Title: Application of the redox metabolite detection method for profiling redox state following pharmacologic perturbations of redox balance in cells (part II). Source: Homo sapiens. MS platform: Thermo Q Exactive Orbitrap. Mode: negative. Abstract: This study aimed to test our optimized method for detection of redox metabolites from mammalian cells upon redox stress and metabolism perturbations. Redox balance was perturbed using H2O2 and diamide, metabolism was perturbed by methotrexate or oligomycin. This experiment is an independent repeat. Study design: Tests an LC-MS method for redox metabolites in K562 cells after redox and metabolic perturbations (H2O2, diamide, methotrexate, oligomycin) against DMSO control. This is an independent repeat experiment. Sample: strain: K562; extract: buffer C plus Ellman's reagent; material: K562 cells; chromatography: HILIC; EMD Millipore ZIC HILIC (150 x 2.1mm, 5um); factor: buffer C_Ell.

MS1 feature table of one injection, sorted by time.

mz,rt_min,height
389.028,2.02,2.0e5
239.140,2.02,1.9e5
481.313,2.02,1.7e5
426.969,2.02,1.4e5
672.500,2.02,1.4e5
448.307,2.06,9.5e5
641.213,2.06,5.9e5
242.176,2.06,4.0e5
351.034,2.06,3.8e5
409.237,2.06,3.3e5
344.027,2.06,3.1e5
229.135,2.06,2.7e5
778.565,2.06,2.6e5
185.969,2.06,1.8e5
422.231,2.06,1.6e5
459.327,2.06,1.6e5
545.385,2.06,1.1e5
691.176,2.06,9.5e4
315.081,2.08,1.2e5
184.020,2.10,4.1e5
258.008,2.10,3.7e5
168.984,2.10,3.4e5
807.600,2.10,2.4e5
430.145,2.10,2.2e5
255.984,2.10,1.8e5
746.517,2.10,1.8e5
832.575,2.10,1.3e5
305.097,2.10,1.1e5
340.204,2.10,9.8e4
277.018,2.10,8.7e4
559.365,2.10,8.6e4
395.067,2.10,8.2e4
381.205,2.10,8.0e4
294.135,2.10,7.8e4
325.166,2.10,7.7e4
313.120,2.10,7.3e4
449.187,2.10,6.7e4
347.035,2.10,5.9e4
370.108,2.10,5.7e4
393.982,2.11,3.2e5
347.244,2.11,2.2e5
227.129,2.11,5.6e4
181.087,2.13,5.3e5
235.122,2.13,4.6e5
199.985,2.13,3.9e5
243.974,2.13,3.6e5
744.558,2.13,2.3e5
209.130,2.13,2.0e5
874.624,2.13,1.9e5
91.178,2.13,1.8e5
257.982,2.13,1.8e5
185.119,2.13,1.8e5
514.285,2.13,1.6e5
823.586,2.13,1.6e5
143.071,2.13,1.3e5
866.496,2.13,1.2e5
850.614,2.13,1.2e5
819.495,2.13,1.1e5
294.179,2.13,1.1e5
845.581,2.13,1.1e5
87.009,2.13,1.0e5
457.054,2.13,1.0e5
289.932,2.13,1.0e5
261.946,2.13,8.9e4
391.141,2.13,6.7e4
261.150,2.13,6.3e4
283.192,2.13,5.8e4
588.327,2.13,5.8e4
197.987,2.17,6.3e5
195.030,2.17,6.3e5
295.898,2.17,3.7e5
122.991,2.17,2.8e5
155.000,2.17,2.2e5
795.564,2.17,1.8e5
243.114,2.17,1.7e5
170.028,2.17,1.6e5
155.992,2.17,1.6e5
110.991,2.17,1.4e5
297.896,2.17,1.4e5
159.103,2.17,1.2e5
260.493,2.17,1.1e5
517.990,2.17,9.6e4
228.161,2.17,9.3e4
182.010,2.17,9.3e4
872.608,2.17,7.9e4
243.172,2.17,7.6e4
201.113,2.17,7.5e4
261.492,2.17,6.6e4
114.934,2.17,6.4e4
268.065,2.19,4.1e5
171.103,2.20,7.0e5
275.964,2.20,5.1e5
378.242,2.20,4.8e5
185.987,2.20,4.1e5
291.921,2.20,3.0e5
289.923,2.20,2.9e5
145.087,2.20,2.0e5
349.087,2.20,1.5e5
318.986,2.20,1.3e5
344.036,2.20,1.1e5
293.918,2.20,1.1e5
231.124,2.20,1.1e5
723.521,2.20,1.1e5
561.971,2.20,1.0e5
375.890,2.20,9.6e4
513.995,2.20,9.2e4
127.077,2.20,9.0e4
239.060,2.20,9.0e4
238.067,2.20,7.7e4
235.134,2.20,7.3e4
390.171,2.20,7.0e4
254.698,2.22,3.4e5
464.302,2.22,2.5e5
273.171,2.22,1.4e5
350.119,2.24,8.0e5
245.130,2.24,7.5e5
203.558,2.24,4.4e5
174.056,2.24,3.9e5
372.157,2.24,3.5e5
179.035,2.24,2.7e5
499.954,2.24,2.3e5
157.087,2.24,2.3e5
154.088,2.24,2.2e5
381.124,2.24,1.9e5
429.629,2.24,1.5e5
557.083,2.24,1.5e5
238.128,2.24,1.4e5
408.124,2.24,1.4e5
263.577,2.24,1.4e5
745.562,2.24,1.4e5
263.150,2.24,1.3e5
240.584,2.24,1.2e5
236.039,2.24,1.2e5
548.148,2.24,1.2e5
514.674,2.24,1.1e5
237.134,2.24,1.1e5
873.676,2.24,1.1e5
273.125,2.24,1.0e5
183.103,2.24,1.0e5
319.120,2.24,9.1e4
301.158,2.24,9.0e4
255.631,2.24,7.9e4
195.103,2.24,7.7e4
223.109,2.24,7.0e4
610.066,2.24,6.9e4
260.114,2.24,6.7e4
227.093,2.24,6.2e4
103.999,2.24,6.2e4
261.150,2.24,5.7e4
236.093,2.26,8.1e5
545.974,2.26,7.4e4
182.046,2.27,1.0e6
167.048,2.27,1.3e5
75.009,2.27,1.3e5
223.029,2.27,1.0e5
238.109,2.27,9.0e4
277.029,2.27,8.0e4
261.134,2.27,7.2e4
309.102,2.27,6.5e4
270.044,2.27,6.1e4
145.051,2.27,6.0e4
135.045,2.27,5.9e4
452.096,2.29,4.4e5
239.056,2.29,1.6e5
236.003,2.31,4.0e5
129.062,2.31,3.5e5
192.013,2.31,3.4e5
126.996,2.31,2.1e5
279.992,2.31,1.7e5
206.004,2.31,1.6e5
990.505,2.31,1.3e5
138.056,2.31,1.3e5
96.970,2.31,1.1e5
184.098,2.31,1.1e5
147.030,2.31,8.2e4
299.901,2.31,7.2e4
241.145,2.31,6.1e4
141.983,2.35,8.8e5
197.013,2.35,2.9e5
126.991,2.35,2.8e5
342.097,2.35,9.4e4
503.982,2.35,8.1e4
90.971,2.35,7.2e4
111.009,2.35,7.2e4
213.006,2.35,7.1e4
423.966,2.37,7.7e4
112.986,2.38,1.0e5
297.244,2.38,7.7e4
445.948,2.38,6.2e4
235.134,2.38,6.2e4
138.015,2.42,2.4e5
203.002,2.42,1.4e5
114.934,2.42,8.4e4
168.030,2.42,6.7e4
761.552,2.42,6.3e4
151.981,2.42,5.8e4
169.098,2.45,2.8e5
149.000,2.45,1.6e5
149.994,2.45,1.1e5
225.077,2.45,7.0e4
395.969,2.45,6.7e4
166.051,2.45,6.0e4
199.098,2.45,5.8e4
263.081,2.47,1.1e5
172.992,2.49,7.7e5
163.062,2.49,1.1e5
791.527,2.49,1.0e5
168.050,2.49,7.3e4
834.591,2.49,6.9e4
267.233,2.49,6.8e4
832.612,2.49,6.4e4
435.034,2.49,6.2e4
151.040,2.53,6.5e5
73.029,2.53,5.3e5
195.066,2.53,3.8e5
118.005,2.53,2.6e5
112.052,2.53,1.6e5
136.017,2.53,1.3e5
171.012,2.53,9.9e4
213.186,2.53,9.6e4
125.024,2.53,9.0e4
220.019,2.53,8.3e4
196.025,2.53,6.7e4
241.145,2.53,5.9e4
206.082,2.56,2.8e5
549.951,2.56,1.7e5
381.982,2.56,1.5e5
121.983,2.56,1.4e5
143.072,2.56,1.3e5
182.082,2.56,1.3e5
185.082,2.56,1.0e5
99.009,2.56,8.3e4
750.548,2.56,6.3e4
113.024,2.56,6.0e4
228.932,2.56,5.8e4
773.527,2.56,5.8e4
779.569,2.56,5.7e4
200.002,2.60,1.3e5
172.098,2.60,7.5e4
96.977,2.60,6.3e4
248.974,2.60,6.3e4
131.071,2.63,2.7e5
165.056,2.63,2.0e5
490.882,2.63,1.3e5
74.991,2.63,1.1e5
242.176,2.63,9.2e4
224.986,2.63,6.1e4
438.039,2.63,5.6e4
74.025,2.67,2.4e5
389.987,2.67,1.3e5
87.009,2.67,1.1e5
185.118,2.67,7.6e4
207.139,2.67,6.7e4
413.943,2.69,5.7e4
158.082,2.71,6.0e5
122.003,2.71,5.3e5
224.978,2.71,4.7e5
513.155,2.71,3.7e5
122.007,2.71,2.5e5
178.984,2.71,2.4e5
83.014,2.71,1.3e5
227.140,2.71,1.2e5
214.049,2.71,1.0e5
745.562,2.71,9.3e4
126.905,2.71,8.4e4
722.517,2.71,8.3e4
118.041,2.71,7.9e4
241.120,2.71,7.8e4
292.192,2.71,7.6e4
429.023,2.71,6.1e4
393.042,2.71,5.6e4
126.012,2.74,8.6e5
296.083,2.74,3.3e5
179.989,2.74,3.3e5
520.072,2.74,1.1e5
135.045,2.74,1.0e5
98.025,2.74,8.9e4
162.993,2.74,8.1e4
221.946,2.74,7.7e4
144.030,2.74,7.4e4
444.055,2.74,6.3e4
220.065,2.78,4.7e5
122.968,2.78,1.6e5
514.159,2.78,9.9e4
235.134,2.78,6.9e4
224.986,2.78,6.8e4
362.900,2.78,6.7e4
318.065,2.80,9.4e4
407.002,2.81,1.7e5
469.957,2.81,1.4e5
170.009,2.81,1.4e5
426.938,2.81,1.1e5
167.058,2.81,9.9e4
380.065,2.81,8.3e4
242.013,2.81,7.5e4
224.986,2.81,7.4e4
200.174,2.81,6.7e4
185.112,2.85,1.4e5
156.067,2.85,1.4e5
188.939,2.85,1.4e5
434.071,2.85,7.9e4
84.009,2.85,7.9e4
399.943,2.85,7.0e4
253.145,2.85,6.9e4
248.973,2.85,6.8e4
236.125,2.85,6.0e4
806.561,2.85,6.0e4
96.977,2.85,5.7e4
181.991,2.89,1.8e5
209.046,2.89,1.4e5
306.965,2.89,1.3e5
187.098,2.89,1.2e5
348.978,2.89,1.1e5
194.050,2.89,1.0e5
137.036,2.89,9.2e4
310.003,2.89,8.5e4
370.973,2.89,6.6e4
748.535,2.89,6.1e4
225.981,2.89,5.7e4
188.093,2.92,5.4e5
188.986,2.92,4.3e5
122.995,2.92,4.0e5
397.948,2.92,3.0e5
179.992,2.92,2.2e5
120.009,2.92,2.2e5
423.124,2.92,1.3e5
324.950,2.92,9.6e4
218.985,2.92,9.5e4
192.013,2.92,9.5e4
470.949,2.92,7.5e4
91.055,2.92,7.4e4
346.981,2.92,7.3e4
90.971,2.92,6.8e4
717.531,2.92,6.6e4
182.010,2.92,6.4e4
225.186,2.92,6.2e4
400.164,2.92,6.1e4
327.181,2.92,6.0e4
357.062,2.92,5.8e4
834.589,2.92,5.8e4
295.140,2.92,5.7e4
161.990,2.96,9.0e5
101.061,2.96,7.4e5
134.061,2.96,4.3e5
117.929,2.96,1.8e5
149.994,2.96,1.8e5
284.957,2.96,1.8e5
200.033,2.96,1.6e5
167.989,2.96,1.1e5
133.087,2.96,1.0e5
158.127,2.96,9.4e4
121.999,2.96,8.6e4
157.051,2.96,8.2e4
206.047,2.96,8.2e4
224.986,2.96,6.6e4
112.986,2.96,6.5e4
122.025,2.96,6.1e4
526.166,2.96,5.7e4
468.954,2.99,6.9e5
194.011,2.99,6.0e5
125.036,2.99,2.8e5
442.933,2.99,1.6e5
465.073,2.99,1.3e5
219.969,2.99,1.2e5
273.092,2.99,1.1e5
112.052,2.99,9.9e4
448.980,2.99,8.3e4
424.023,2.99,8.0e4
743.547,2.99,7.4e4
103.999,2.99,7.3e4
315.079,2.99,6.6e4
75.045,2.99,6.5e4
169.087,2.99,6.2e4
228.932,2.99,5.9e4
481.068,2.99,5.7e4
275.104,3.01,1.1e5
116.929,3.03,1.0e6
188.036,3.03,2.5e5
175.025,3.03,1.7e5
415.008,3.03,1.6e5
262.975,3.03,1.5e5
144.046,3.03,1.2e5
111.020,3.03,7.7e4
172.041,3.03,7.7e4
255.051,3.03,6.5e4
222.971,3.03,6.4e4
517.980,3.03,6.0e4
166.023,3.03,5.8e4
328.152,3.07,2.3e5
165.078,3.07,1.4e5
132.929,3.07,1.1e5
171.066,3.07,9.1e4
245.093,3.07,7.6e4
201.113,3.07,7.2e4
224.986,3.07,6.5e4
244.946,3.07,6.2e4
366.971,3.10,6.4e5
448.966,3.10,5.8e5
130.931,3.10,2.2e5
180.996,3.10,1.7e5
